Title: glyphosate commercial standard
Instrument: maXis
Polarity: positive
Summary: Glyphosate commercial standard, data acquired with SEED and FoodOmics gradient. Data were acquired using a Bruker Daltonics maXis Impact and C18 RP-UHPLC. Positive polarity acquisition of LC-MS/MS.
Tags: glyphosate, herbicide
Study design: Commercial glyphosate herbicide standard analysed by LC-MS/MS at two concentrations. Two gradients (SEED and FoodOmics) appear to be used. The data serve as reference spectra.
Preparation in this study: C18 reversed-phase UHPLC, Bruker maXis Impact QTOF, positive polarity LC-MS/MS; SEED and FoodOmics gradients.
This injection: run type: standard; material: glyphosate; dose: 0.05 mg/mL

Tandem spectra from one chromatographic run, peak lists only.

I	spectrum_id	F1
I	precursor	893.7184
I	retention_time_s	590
# MZ|norm. int.
893.722|100
641.510|6
637.476|5
617.511|9
616.507|21
615.501|37
613.495|5
604.535|10
603.538|23
601.522|12
351.253|6
317.211|30
277.218|24
265.256|9
207.137|5
190.900|7
179.144|22
177.168|5
135.118|8
99.080|6

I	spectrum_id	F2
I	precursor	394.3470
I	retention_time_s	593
# MZ|norm. int.
394.347|100
323.251|4
322.252|8
264.272|4
236.235|7
184.072|10
134.094|7

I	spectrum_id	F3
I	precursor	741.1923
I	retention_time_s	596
# MZ|norm. int.
503.112|8
431.086|5
429.089|20
417.035|7
416.039|13
415.037|30
361.024|13
360.032|24
359.030|46
357.068|7
356.072|12
355.071|28
346.975|8
344.979|16
342.018|6
341.018|33
326.965|11
301.061|23
300.062|27
299.061|100
286.013|5
285.013|13
283.055|11
282.052|16
281.051|47
267.002|5
239.096|36
225.043|23
222.089|9
221.086|10
207.031|6
169.053|6
167.057|31
149.046|35
147.065|17
73.047|9

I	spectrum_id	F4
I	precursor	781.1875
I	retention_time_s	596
# MZ|norm. int.
781.188|23
357.069|3
356.069|2
355.072|4
184.074|100

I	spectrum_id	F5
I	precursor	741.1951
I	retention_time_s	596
# MZ|norm. int.
503.111|8
431.086|6
430.090|10
429.090|14
417.035|10
416.039|11
415.036|33
361.025|10
360.028|14
359.029|57
356.068|8
355.069|28
344.975|22
343.017|9
342.017|14
341.018|37
326.971|10
301.060|17
300.062|30
299.063|100
285.009|10
283.047|8
282.051|15
281.053|55
240.096|8
239.095|29
226.047|6
225.043|24
222.088|7
221.085|25
207.031|5
167.055|23
150.045|6
149.045|42
147.065|28
73.046|10

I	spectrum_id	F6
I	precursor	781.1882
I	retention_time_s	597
# MZ|norm. int.
781.189|49
431.090|2
371.098|2
360.024|3
359.031|3
358.073|3
357.069|7
356.071|4
355.070|6
301.060|2
299.065|3
223.063|4
184.074|100

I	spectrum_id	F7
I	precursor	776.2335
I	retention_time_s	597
# MZ|norm. int.
503.107|4
446.117|5
445.118|10
431.084|7
430.093|13
429.089|24
415.036|5
373.095|8
372.103|15
371.100|36
361.027|8
360.028|10
359.031|31
357.069|20
356.069|39
355.070|100
342.019|7
341.016|17
301.064|6
300.063|11
299.062|34
298.086|4
297.082|14
286.007|4
285.011|18
282.051|4
281.051|17
267.000|8
225.046|10
224.065|6
223.065|32
184.074|30
167.057|7
149.045|8
147.066|5
73.048|8

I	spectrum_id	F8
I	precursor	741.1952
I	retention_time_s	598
# MZ|norm. int.
503.110|5
430.087|4
429.089|10
417.034|5
416.037|11
415.038|30
361.030|7
360.032|17
359.030|46
356.071|5
355.070|18
345.976|6
344.979|16
343.016|6
342.019|5
341.018|24
326.967|9
301.061|17
300.062|20
299.062|100
285.010|9
283.050|10
282.053|12
281.052|45
267.000|5
240.096|4
239.095|26
225.044|25
221.084|16
207.032|7
167.056|24
150.045|4
149.046|40
147.066|19
91.058|4
73.048|10

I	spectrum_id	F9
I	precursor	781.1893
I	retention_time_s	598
# MZ|norm. int.
781.187|35
431.084|3
373.097|2
358.071|2
357.066|6
356.072|6
355.071|6
300.065|2
299.063|2
184.074|100
124.999|2

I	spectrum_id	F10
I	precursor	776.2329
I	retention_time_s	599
# MZ|norm. int.
774.597|8
446.119|6
445.117|19
431.093|7
430.088|10
429.089|32
415.042|5
373.104|10
372.100|10
371.103|31
360.028|13
359.030|34
357.069|32
356.071|33
355.071|100
343.011|6
341.018|22
301.066|5
300.065|14
299.062|49
297.083|14
286.009|8
285.011|20
283.045|7
282.051|5
281.052|30
267.999|5
266.997|11
225.043|15
224.063|12
223.063|39
221.086|5
184.074|76
167.056|7
91.057|5
73.048|9

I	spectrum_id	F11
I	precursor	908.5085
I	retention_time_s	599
# MZ|norm. int.
908.509|55
906.721|5
603.532|6
337.101|6
307.984|11
306.982|24
305.982|100
149.078|5
104.108|7

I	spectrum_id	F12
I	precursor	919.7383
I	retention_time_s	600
# MZ|norm. int.
919.734|100
789.980|6
637.479|6
625.525|5
603.542|8
602.530|7
601.515|6
599.508|5
337.279|6
317.211|11

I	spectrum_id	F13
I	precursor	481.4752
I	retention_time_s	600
# MZ|norm. int.
481.474|5
479.358|4
299.308|11
283.282|28
282.282|92
281.293|9
254.247|4
243.245|9
227.220|12
226.217|100
225.234|12

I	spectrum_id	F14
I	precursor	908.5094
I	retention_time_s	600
# MZ|norm. int.
908.508|43
904.741|5
306.984|17
305.981|100
303.988|5

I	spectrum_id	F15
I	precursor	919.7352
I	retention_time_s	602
# MZ|norm. int.
919.732|100
789.996|12
677.979|7
641.507|6
637.475|15
603.523|9
601.516|7
599.497|9
597.481|8
317.209|15
190.906|5

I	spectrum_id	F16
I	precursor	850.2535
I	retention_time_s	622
# MZ|norm. int.
808.009|13
503.108|7
446.127|6
445.126|8
431.089|6
430.092|10
429.085|13
415.036|5
373.098|8
372.104|16
371.103|34
361.025|6
360.033|8
359.028|31
358.069|4
357.067|14
356.069|27
355.071|100
343.019|4
341.017|11
301.056|7
300.058|5
299.064|29
297.083|8
285.007|17
282.055|6
281.052|16
268.003|4
267.001|10
239.096|6
225.045|7
223.064|31
149.048|6
148.072|4
147.063|6
73.047|5

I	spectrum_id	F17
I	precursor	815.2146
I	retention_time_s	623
# MZ|norm. int.
503.107|5
430.088|6
429.088|8
416.032|7
415.038|20
373.078|7
361.023|5
360.028|8
359.030|20
357.068|14
356.074|41
355.071|100
345.977|7
344.972|11
341.019|17
301.061|13
300.062|15
299.061|61
295.100|8
285.009|21
282.052|10
281.052|36
267.001|13
241.092|7
240.095|12
239.096|43
226.043|7
225.043|19
223.070|6
222.087|6
221.084|33
184.072|6
167.056|12
149.045|26
147.065|13
73.049|5

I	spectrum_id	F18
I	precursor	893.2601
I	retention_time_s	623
# MZ|norm. int.
615.496|6
503.106|7
445.118|9
431.090|7
430.094|12
429.088|27
416.039|6
415.035|9
373.096|6
372.101|6
371.102|28
361.025|6
360.033|10
359.029|28
358.064|6
357.071|22
356.071|40
355.070|100
341.018|17
300.065|7
299.063|29
297.082|7
286.011|5
285.010|12
281.049|12
277.213|5
266.999|9
239.096|11
225.043|10
224.064|4
223.064|12
221.088|12
207.033|4
167.056|9
149.044|7
147.065|5

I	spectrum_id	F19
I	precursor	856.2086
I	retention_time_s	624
# MZ|norm. int.
856.205|100
601.530|7
447.119|10
445.123|6
432.093|5
431.090|13
430.085|9
429.094|8
374.108|8
373.102|23
372.102|11
371.101|15
362.027|12
361.024|18
360.029|9
359.066|8
359.031|9
358.070|22
357.070|53
356.072|46
355.072|60
342.021|7
301.059|22
300.064|14
299.065|18
297.080|9
287.006|12
286.012|7
285.013|11
281.051|9
268.992|6
266.997|6
225.053|9
224.065|10
223.064|14
73.047|7

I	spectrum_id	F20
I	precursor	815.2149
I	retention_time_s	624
# MZ|norm. int.
430.087|4
429.092|5
418.998|6
417.037|5
416.037|8
415.037|18
400.982|4
361.025|4
360.031|5
359.030|27
358.071|4
357.069|24
356.071|40
355.070|100
344.979|9
341.019|13
301.059|8
300.063|14
299.063|51
287.007|4
286.011|8
285.009|22
282.053|8
281.052|21
267.001|9
241.093|5
240.098|6
239.095|37
226.043|4
225.043|17
221.084|19
167.057|13
150.047|4
149.045|19
147.067|7
73.047|6

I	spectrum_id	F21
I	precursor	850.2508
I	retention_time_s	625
# MZ|norm. int.
808.005|3
446.120|4
445.120|14
431.090|5
430.091|9
429.090|25
415.034|5
373.095|8
372.102|11
371.101|41
361.032|5
360.029|6
359.030|24
358.069|5
357.069|19
356.071|32
355.071|100
343.015|4
342.018|5
341.020|13
300.063|6
299.062|28
297.085|6
287.008|3
285.011|13
282.051|4
281.053|12
266.998|8
239.095|4
225.046|6
224.065|4
223.065|21
167.056|4
149.044|6
147.066|3
73.047|4

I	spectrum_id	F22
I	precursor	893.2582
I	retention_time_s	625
# MZ|norm. int.
615.499|5
503.110|5
446.122|4
445.119|10
431.090|5
430.090|11
429.087|23
416.037|5
415.036|11
373.091|6
372.102|12
371.101|28
361.027|5
360.030|9
359.029|29
357.068|16
356.072|34
355.070|100
342.020|5
341.016|16
301.053|5
300.065|6
299.064|33
297.085|4
285.011|12
282.053|5
281.051|14
277.221|3
266.999|6
239.096|11
225.045|6
223.064|20
221.085|9
167.056|9
149.044|8
73.048|4

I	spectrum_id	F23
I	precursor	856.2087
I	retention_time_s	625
# MZ|norm. int.
856.208|100
601.519|7
599.501|7
445.113|6
432.085|6
431.084|14
429.084|6
418.044|8
374.093|13
373.099|15
372.103|11
371.103|11
361.026|11
360.036|14
359.068|11
359.027|16
358.069|22
357.071|40
356.070|24
355.070|54
344.014|8
343.014|10
341.017|12
301.059|10
300.066|8
299.062|17
285.007|9
283.050|9
282.048|9
281.050|17
266.997|8
227.037|10
225.044|9
223.063|18
149.072|6
73.048|6

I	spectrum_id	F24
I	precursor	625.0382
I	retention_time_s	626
# MZ|norm. int.
623.032|17
622.029|100
558.017|3
540.006|10
477.990|4
475.994|2
393.972|2

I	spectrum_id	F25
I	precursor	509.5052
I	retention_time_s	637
# MZ|norm. int.
509.501|4
507.348|2
351.210|2
310.313|12
299.307|18
283.283|27
282.281|100
281.296|15
272.276|3
271.274|14
256.256|4
255.251|17
254.249|76
253.265|13
226.217|14
225.231|3
123.043|2

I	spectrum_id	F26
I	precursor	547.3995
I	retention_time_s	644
# MZ|norm. int.
545.526|14
545.406|33
545.364|21
544.430|8
494.007|16
323.148|9
306.139|28
305.138|100
298.348|15
211.017|8
194.015|9
193.015|81

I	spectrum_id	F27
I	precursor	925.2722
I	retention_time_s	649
# MZ|norm. int.
923.756|7
923.014|22
922.012|100
789.998|4
603.538|4
601.512|4
446.116|4
445.119|17
431.087|7
430.090|9
429.086|24
415.028|4
373.100|12
372.103|15
371.101|35
361.029|6
360.031|5
359.028|14
358.064|5
357.070|15
356.072|42
355.070|82
342.020|6
341.022|7
300.061|5
299.060|20
297.081|7
285.007|11
282.055|5
281.053|16
267.009|4
239.095|4
224.064|5
223.064|19
167.056|4
147.063|4

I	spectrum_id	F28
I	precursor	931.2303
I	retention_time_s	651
# MZ|norm. int.
931.224|81
929.231|100
447.122|9
446.119|4
432.096|5
431.088|14
430.087|7
429.087|8
374.101|11
373.101|20
372.103|10
371.100|12
362.020|8
361.028|10
360.031|14
359.031|20
358.070|21
357.069|42
356.072|23
355.068|28
344.022|6
342.018|5
302.061|5
301.059|9
300.066|6
299.064|13
297.087|4
287.012|9
285.008|8
282.052|4
281.050|5
227.041|4
225.053|4
224.064|8
223.066|8
167.055|4

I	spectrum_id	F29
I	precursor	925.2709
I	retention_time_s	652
# MZ|norm. int.
923.013|18
922.010|98
921.758|5
447.115|8
446.127|6
445.121|8
431.088|8
430.088|14
429.088|39
415.037|6
375.076|4
373.091|12
372.102|14
371.102|50
361.023|7
360.032|12
359.027|25
358.080|4
357.069|21
356.073|34
355.071|100
343.017|8
342.017|4
341.016|14
301.057|9
299.061|25
297.084|12
285.009|20
281.052|11
266.999|4
239.094|5
225.046|13
224.067|6
223.067|24
149.043|6
147.066|5

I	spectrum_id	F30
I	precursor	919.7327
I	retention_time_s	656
# MZ|norm. int.
919.738|100
359.032|19
355.069|36

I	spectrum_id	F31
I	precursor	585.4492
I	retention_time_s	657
# MZ|norm. int.
585.451|100
582.600|6
582.284|5
558.020|8
295.151|5
195.096|6
179.104|8
123.045|7

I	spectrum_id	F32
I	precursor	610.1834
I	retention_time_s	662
# MZ|norm. int.
418.996|6
417.041|4
416.036|8
415.029|6
402.984|4
401.982|4
400.989|14
359.025|4
357.067|23
356.074|26
355.070|100
344.981|6
323.145|5
300.064|9
299.063|32
287.008|4
286.011|7
285.009|27
283.260|6
283.047|4
282.048|7
281.052|23
268.007|5
266.999|16
240.101|5
239.095|32
225.046|4
223.067|4
222.086|5
221.085|19
167.060|7
149.044|17
148.068|4
147.066|8
91.057|9
73.047|21

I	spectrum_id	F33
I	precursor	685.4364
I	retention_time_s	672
# MZ|norm. int.
685.436|100
683.583|1

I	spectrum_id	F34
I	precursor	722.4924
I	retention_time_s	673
# MZ|norm. int.
686.440|30
685.436|100
664.453|5
663.451|6
608.393|6
607.391|12
552.335|6
551.330|13
496.268|4
495.267|9

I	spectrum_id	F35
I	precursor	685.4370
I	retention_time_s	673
# MZ|norm. int.
685.437|100

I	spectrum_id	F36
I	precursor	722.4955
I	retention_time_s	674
# MZ|norm. int.
686.440|30
685.437|100
664.451|3
663.454|8
608.396|7
607.393|9
552.330|3
551.328|13
496.270|4
495.266|13
439.204|3

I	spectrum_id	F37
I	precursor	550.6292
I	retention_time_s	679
# MZ|norm. int.
550.630|100
548.345|2
137.059|2

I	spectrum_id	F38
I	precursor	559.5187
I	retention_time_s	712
# MZ|norm. int.
559.518|100
557.411|5
227.126|7
123.044|6
